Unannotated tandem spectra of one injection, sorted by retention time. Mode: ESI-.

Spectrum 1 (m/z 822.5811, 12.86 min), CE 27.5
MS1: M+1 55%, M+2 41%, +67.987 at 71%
140.8801 [47]
169.9083 [52]
205.8056 [56]
206.0595 [51]
281.2489 [1000]
283.2646 [401]
321.0986 [53]
508.3453 [78]

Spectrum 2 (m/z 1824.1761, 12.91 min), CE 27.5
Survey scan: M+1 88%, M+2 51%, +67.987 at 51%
132.3806 [388]
148.7043 [421]
156.0838 [512]
180.9742 [709]
200.1367 [454]
206.9724 [585]
210.0217 [622]
411.5178 [899]
436.7815 [727]
636.4369 [821]
684.1229 [767]
1344.2694 [984]
1503.7223 [1000]

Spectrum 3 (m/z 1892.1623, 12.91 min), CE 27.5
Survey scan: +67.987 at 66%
180.9738 [729]
181.6478 [625]
219.6990 [729]
247.5607 [662]
248.9610 [849]
253.0761 [661]
319.8264 [711]
388.0480 [854]
417.3893 [772]
1381.3823 [1000]
1780.8148 [986]

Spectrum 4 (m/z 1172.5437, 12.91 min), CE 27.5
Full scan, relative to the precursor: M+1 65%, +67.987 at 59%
91.9721 [171]
91.9780 [225]
112.9872 [1000]
180.9023 [110]
180.9737 [121]
214.9625 [90]
248.9600 [109]
285.1438 [96]
711.4440 [112]
1142.5085 [111]

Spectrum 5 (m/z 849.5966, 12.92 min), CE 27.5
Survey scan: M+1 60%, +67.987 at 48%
61.9883 [1000]
91.9734 [247]
153.1945 [73]
238.0194 [75]
281.2491 [86]
356.0496 [74]

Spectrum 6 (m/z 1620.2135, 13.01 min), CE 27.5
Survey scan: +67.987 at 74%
134.3363 [18]
281.2176 [35]
281.2489 [1000]
281.8112 [23]
283.2647 [358]
342.1239 [33]
455.1414 [27]
508.3407 [63]
772.5881 [386]
1188.3000 [31]
1424.1486 [36]

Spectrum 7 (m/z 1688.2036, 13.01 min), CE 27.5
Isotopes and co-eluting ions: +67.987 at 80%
173.1561 [163]
175.5757 [215]
190.1132 [163]
192.1715 [168]
224.3119 [228]
281.2492 [1000]
283.2653 [329]
328.6453 [212]
621.5422 [302]
773.5845 [289]
801.2365 [276]
936.7796 [338]

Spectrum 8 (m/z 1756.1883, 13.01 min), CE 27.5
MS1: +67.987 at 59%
153.9306 [448]
202.6362 [640]
240.5605 [636]
479.9740 [610]
618.2256 [840]
739.0182 [757]
1266.2561 [1000]

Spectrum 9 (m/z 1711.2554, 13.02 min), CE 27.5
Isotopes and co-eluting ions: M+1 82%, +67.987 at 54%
119.7468 [163]
138.3274 [154]
140.5962 [218]
146.7225 [160]
179.0364 [191]
180.0094 [237]
245.8206 [193]
773.1994 [316]
795.6429 [1000]
1546.1523 [366]

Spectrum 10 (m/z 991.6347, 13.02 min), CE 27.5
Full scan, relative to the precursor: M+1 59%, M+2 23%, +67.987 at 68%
81.9766 [68]
91.9731 [285]
91.9793 [138]
99.0957 [92]
112.9870 [1000]
188.9054 [85]
727.0461 [87]
795.6368 [127]
989.2097 [96]

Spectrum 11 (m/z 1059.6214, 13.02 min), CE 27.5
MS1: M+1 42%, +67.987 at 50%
74.9451 [120]
91.9743 [615]
112.9872 [1000]
134.8798 [119]
186.1806 [123]
360.7060 [130]

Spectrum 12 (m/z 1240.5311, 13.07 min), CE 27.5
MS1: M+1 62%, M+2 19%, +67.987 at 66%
91.9761 [461]
112.9872 [1000]
180.9750 [180]
248.9607 [341]
1034.5286 [121]
1120.0265 [136]
1148.7964 [105]

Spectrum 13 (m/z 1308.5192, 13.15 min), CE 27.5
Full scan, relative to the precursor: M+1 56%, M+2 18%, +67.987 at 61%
91.9738 [838]
112.9871 [1000]
180.9746 [265]
184.7981 [149]
200.0657 [154]
248.9589 [396]
316.9465 [175]
329.1668 [148]
382.9260 [188]
1185.0189 [178]

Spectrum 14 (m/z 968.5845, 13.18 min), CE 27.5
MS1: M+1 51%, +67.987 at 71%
91.9769 [108]
112.8590 [23]
112.9254 [20]
112.9872 [1000]
180.9737 [26]
270.2584 [24]
393.6556 [28]
396.7875 [27]
453.2686 [23]
502.3073 [21]
507.9398 [24]
518.5472 [26]
607.3004 [24]

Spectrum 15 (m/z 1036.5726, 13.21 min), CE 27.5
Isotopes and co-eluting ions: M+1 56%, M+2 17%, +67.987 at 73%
91.9713 [66]
91.9774 [130]
112.9872 [1000]
180.9742 [84]
321.7558 [32]
471.0139 [38]
536.2240 [31]
661.3321 [45]

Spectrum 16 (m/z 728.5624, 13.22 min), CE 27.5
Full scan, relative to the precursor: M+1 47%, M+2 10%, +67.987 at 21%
91.9776 [86]
238.9501 [27]
279.2331 [1000]
313.7401 [25]
448.3220 [29]
466.3300 [59]
624.1899 [29]
633.7822 [31]
655.6324 [27]

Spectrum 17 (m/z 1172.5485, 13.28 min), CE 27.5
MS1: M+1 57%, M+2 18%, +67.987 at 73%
91.9769 [428]
112.9871 [1000]
180.9749 [117]
248.9606 [187]
358.2086 [80]
892.4006 [83]
1006.6774 [108]

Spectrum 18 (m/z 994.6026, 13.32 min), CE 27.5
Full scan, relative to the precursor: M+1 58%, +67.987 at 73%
91.9758 [555]
112.9871 [1000]
257.9098 [128]
417.9557 [127]
808.7543 [161]

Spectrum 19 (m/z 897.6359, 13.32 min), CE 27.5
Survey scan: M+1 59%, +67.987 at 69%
78.8708 [118]
91.9735 [434]
97.0394 [122]
112.9871 [1000]
288.3087 [121]
294.3529 [111]
385.7554 [105]
645.2139 [134]
662.4024 [122]
695.1696 [134]

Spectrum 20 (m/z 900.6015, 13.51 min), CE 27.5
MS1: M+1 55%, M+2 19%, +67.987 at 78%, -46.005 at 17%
91.9725 [266]
91.9786 [327]
112.0610 [110]
112.9874 [1000]
119.1549 [112]
150.1459 [124]
159.9472 [134]
299.8597 [130]
622.8314 [148]

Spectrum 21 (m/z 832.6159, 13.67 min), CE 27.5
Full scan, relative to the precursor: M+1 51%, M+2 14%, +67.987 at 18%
57.9972 [15]
66.9804 [15]
91.9755 [94]
105.0610 [23]
110.0715 [19]
168.0439 [40]
182.9888 [20]
259.1117 [19]
281.2172 [39]
281.2488 [1000]
283.2642 [338]
508.3402 [35]
772.5878 [48]

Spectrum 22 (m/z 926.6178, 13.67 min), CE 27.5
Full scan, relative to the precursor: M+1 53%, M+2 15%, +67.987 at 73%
84.9155 [117]
91.9776 [550]
112.9871 [1000]
192.2092 [167]
248.9876 [158]
250.2423 [159]
284.8160 [143]
347.9898 [155]
424.4923 [211]
438.3315 [158]
458.4916 [151]

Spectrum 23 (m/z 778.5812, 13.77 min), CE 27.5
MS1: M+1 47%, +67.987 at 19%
71.9608 [117]
91.9746 [660]
244.7816 [140]
258.0358 [161]
273.0578 [145]
285.2581 [215]
303.2733 [140]
329.2491 [1000]
364.9767 [185]
373.2244 [179]
441.8372 [142]
629.6340 [141]

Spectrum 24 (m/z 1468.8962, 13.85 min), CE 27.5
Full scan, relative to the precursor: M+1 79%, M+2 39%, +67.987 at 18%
101.0259 [172]
113.0269 [40]
116.0372 [107]
119.0364 [44]
142.0526 [44]
143.0363 [80]
154.0527 [64]
158.0471 [203]
161.0470 [61]
179.0574 [44]
186.0420 [54]
218.0689 [82]
223.8051 [37]
262.0944 [108]
306.0833 [1000]
519.3884 [42]
634.6234 [92]
746.9854 [41]
848.1670 [48]
917.8651 [46]
958.7317 [113]
1161.8003 [276]
1227.2842 [47]
1468.8871 [984]

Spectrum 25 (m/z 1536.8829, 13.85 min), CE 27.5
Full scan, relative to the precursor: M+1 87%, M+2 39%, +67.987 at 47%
112.9269 [127]
184.0239 [150]
285.3815 [139]
306.0838 [581]
328.0653 [188]
544.2010 [145]
713.1937 [172]
1161.7872 [230]
1468.8846 [1000]
1525.9229 [165]

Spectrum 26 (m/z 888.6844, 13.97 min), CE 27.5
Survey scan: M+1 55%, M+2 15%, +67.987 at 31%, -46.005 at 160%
91.9728 [1000]
108.8705 [324]
108.9260 [276]
319.8857 [304]
543.3623 [292]

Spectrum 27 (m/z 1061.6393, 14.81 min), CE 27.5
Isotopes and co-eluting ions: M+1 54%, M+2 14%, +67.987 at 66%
91.9725 [54]
91.9784 [38]
112.9872 [1000]
180.1740 [17]
180.9742 [67]
248.9593 [21]
268.9390 [20]
353.3068 [18]
797.6550 [42]
824.8710 [20]
919.9717 [19]

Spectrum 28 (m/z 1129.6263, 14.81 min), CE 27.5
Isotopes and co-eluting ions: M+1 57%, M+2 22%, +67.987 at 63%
91.9725 [139]
91.9789 [78]
112.9873 [1000]
180.9740 [218]
248.9593 [137]
540.2984 [37]
656.5897 [37]

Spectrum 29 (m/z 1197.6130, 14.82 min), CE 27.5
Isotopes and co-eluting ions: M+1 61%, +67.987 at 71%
91.9756 [336]
112.9872 [1000]
180.9745 [149]
227.2163 [46]
248.9596 [238]
301.6769 [48]
332.1821 [50]
592.3724 [54]
782.6384 [53]

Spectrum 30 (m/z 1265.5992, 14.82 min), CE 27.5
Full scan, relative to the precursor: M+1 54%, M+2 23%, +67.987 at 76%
91.9769 [320]
96.0357 [75]
112.9871 [1000]
139.1396 [77]
180.9748 [308]
248.9603 [555]
270.9250 [81]
376.9196 [109]
671.4799 [108]
795.0422 [96]

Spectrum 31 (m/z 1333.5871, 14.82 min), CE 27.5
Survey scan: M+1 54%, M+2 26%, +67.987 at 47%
103.9688 [145]
112.9871 [1000]
180.9739 [227]
248.9610 [667]
258.8542 [147]
347.9584 [218]
624.1583 [192]
1100.6273 [192]
1106.4598 [161]

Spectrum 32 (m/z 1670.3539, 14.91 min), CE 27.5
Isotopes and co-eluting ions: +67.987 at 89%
117.0324 [39]
144.1954 [44]
150.2522 [66]
168.0441 [74]
184.2780 [50]
186.8668 [54]
187.9999 [50]
191.3396 [49]
214.9445 [61]
278.5879 [56]
308.6068 [63]
311.9305 [67]
332.4475 [59]
405.3885 [69]
797.6559 [1000]
798.6584 [825]
1219.1418 [81]
1229.6270 [87]
1633.6007 [105]

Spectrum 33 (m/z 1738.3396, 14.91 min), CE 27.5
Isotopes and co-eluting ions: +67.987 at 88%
120.3094 [102]
121.9747 [90]
166.7212 [124]
190.4477 [130]
195.1488 [127]
286.1074 [158]
315.1521 [145]
685.1615 [193]
797.6567 [1000]
798.6531 [505]
1552.7430 [226]

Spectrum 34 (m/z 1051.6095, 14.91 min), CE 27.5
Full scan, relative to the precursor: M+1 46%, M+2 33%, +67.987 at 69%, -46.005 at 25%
91.9749 [841]
102.9582 [1000]
252.2641 [132]
566.7264 [173]
847.1204 [153]

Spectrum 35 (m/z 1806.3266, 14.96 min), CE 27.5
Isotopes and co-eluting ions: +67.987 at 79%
147.3415 [256]
152.9716 [226]
162.9736 [239]
183.9475 [246]
256.5193 [338]
259.9287 [312]
263.7947 [376]
506.8432 [370]
797.6638 [1000]
1241.2563 [488]
1288.7360 [441]
1517.2567 [489]

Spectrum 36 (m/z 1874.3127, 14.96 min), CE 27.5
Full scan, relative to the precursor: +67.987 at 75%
137.0413 [469]
142.8061 [403]
211.8899 [502]
214.4970 [568]
244.9409 [572]
347.3355 [637]
605.6301 [737]
803.8228 [861]
905.0832 [1000]
1221.1959 [908]

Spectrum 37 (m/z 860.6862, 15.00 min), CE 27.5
74.0793 [30]
78.9594 [67]
91.9714 [62]
91.9774 [125]
168.0438 [200]
170.0480 [50]
218.2429 [33]
281.2499 [42]
283.2646 [379]
309.1992 [30]
309.2494 [24]
309.2801 [1000]
799.6758 [37]
800.6643 [400]

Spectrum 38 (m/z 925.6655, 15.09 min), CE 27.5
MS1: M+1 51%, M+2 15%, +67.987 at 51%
91.9768 [124]
112.9872 [1000]
130.8754 [25]
168.0435 [28]
305.8154 [29]
605.4724 [32]
797.6551 [188]

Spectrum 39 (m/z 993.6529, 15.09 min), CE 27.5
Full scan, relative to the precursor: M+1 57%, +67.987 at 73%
79.0925 [41]
89.0855 [37]
89.8612 [42]
91.9780 [125]
112.9870 [1000]
180.9758 [65]
450.7087 [47]
565.4292 [44]
702.5801 [46]
797.6567 [134]

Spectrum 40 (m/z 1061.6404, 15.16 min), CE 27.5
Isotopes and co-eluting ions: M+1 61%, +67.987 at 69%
91.9750 [385]
112.9873 [1000]
220.0593 [92]
494.1119 [90]
900.0547 [101]
910.4329 [117]
1003.3048 [113]

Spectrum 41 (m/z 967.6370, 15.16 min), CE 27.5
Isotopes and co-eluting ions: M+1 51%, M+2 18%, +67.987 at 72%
91.9764 [177]
112.9872 [1000]
123.0717 [34]
203.2448 [42]
280.9993 [41]
336.1452 [35]
647.7424 [38]
771.6404 [177]
949.7595 [40]

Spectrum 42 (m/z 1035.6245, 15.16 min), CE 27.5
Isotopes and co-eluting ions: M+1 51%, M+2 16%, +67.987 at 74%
72.0198 [38]
91.9718 [97]
91.9783 [145]
106.0015 [44]
112.9871 [1000]
180.9745 [39]

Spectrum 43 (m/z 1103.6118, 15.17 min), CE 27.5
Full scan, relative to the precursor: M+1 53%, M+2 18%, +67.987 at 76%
91.9760 [338]
112.9870 [1000]
117.1414 [53]
162.1227 [47]
180.9741 [122]
248.9600 [137]
368.8760 [52]
390.3315 [56]
484.1549 [65]
1020.7410 [61]

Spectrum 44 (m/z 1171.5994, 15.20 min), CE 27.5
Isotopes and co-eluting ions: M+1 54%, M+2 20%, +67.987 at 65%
91.9762 [540]
108.9089 [111]
110.8691 [103]
112.9870 [1000]
163.0076 [100]
180.9738 [281]
248.9601 [281]
431.0481 [118]
617.9900 [115]
889.0128 [132]

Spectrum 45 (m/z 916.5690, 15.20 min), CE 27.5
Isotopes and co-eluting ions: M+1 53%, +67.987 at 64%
91.9765 [297]
117.1177 [142]
124.0671 [159]
129.9779 [142]
185.1774 [151]
188.0762 [147]
244.0856 [143]
247.9518 [168]
303.2333 [1000]
655.0577 [165]
763.6263 [180]
780.5923 [388]
876.3062 [144]

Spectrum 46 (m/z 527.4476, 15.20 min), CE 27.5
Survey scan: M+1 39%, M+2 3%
91.9731 [67]
91.9781 [36]
268.1937 [30]
337.9955 [29]
519.3079 [33]
527.4471 [1000]

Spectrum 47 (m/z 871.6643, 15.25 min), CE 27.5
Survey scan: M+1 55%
61.9883 [1000]
67.9639 [34]
91.9729 [63]
91.9784 [80]
94.9192 [35]
131.1040 [32]
192.0599 [33]
280.3298 [36]
299.8114 [39]
664.1031 [37]

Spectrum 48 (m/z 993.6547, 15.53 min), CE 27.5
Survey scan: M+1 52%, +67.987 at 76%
91.9758 [491]
112.9872 [1000]
128.9594 [102]
480.9739 [91]
797.6569 [268]
806.9498 [98]

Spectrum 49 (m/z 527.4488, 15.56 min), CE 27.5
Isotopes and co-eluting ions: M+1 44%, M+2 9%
91.9732 [43]
91.9791 [33]
110.1432 [16]
283.1365 [18]
346.2205 [18]
469.1334 [22]
488.4322 [17]
527.4474 [1000]

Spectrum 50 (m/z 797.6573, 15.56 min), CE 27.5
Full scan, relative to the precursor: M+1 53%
71.0233 [138]
73.9539 [171]
78.9595 [321]
80.9368 [162]
91.9730 [541]
132.8877 [192]
168.0441 [1000]
342.8611 [187]
405.2259 [178]
797.6548 [874]

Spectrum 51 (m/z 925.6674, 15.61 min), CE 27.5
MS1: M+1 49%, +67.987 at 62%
91.9750 [237]
112.9872 [1000]
189.9800 [69]
619.7833 [89]
797.6579 [155]
836.2391 [130]
871.2061 [77]
889.2628 [80]

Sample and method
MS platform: Thermo Q Exactive Orbitrap
Study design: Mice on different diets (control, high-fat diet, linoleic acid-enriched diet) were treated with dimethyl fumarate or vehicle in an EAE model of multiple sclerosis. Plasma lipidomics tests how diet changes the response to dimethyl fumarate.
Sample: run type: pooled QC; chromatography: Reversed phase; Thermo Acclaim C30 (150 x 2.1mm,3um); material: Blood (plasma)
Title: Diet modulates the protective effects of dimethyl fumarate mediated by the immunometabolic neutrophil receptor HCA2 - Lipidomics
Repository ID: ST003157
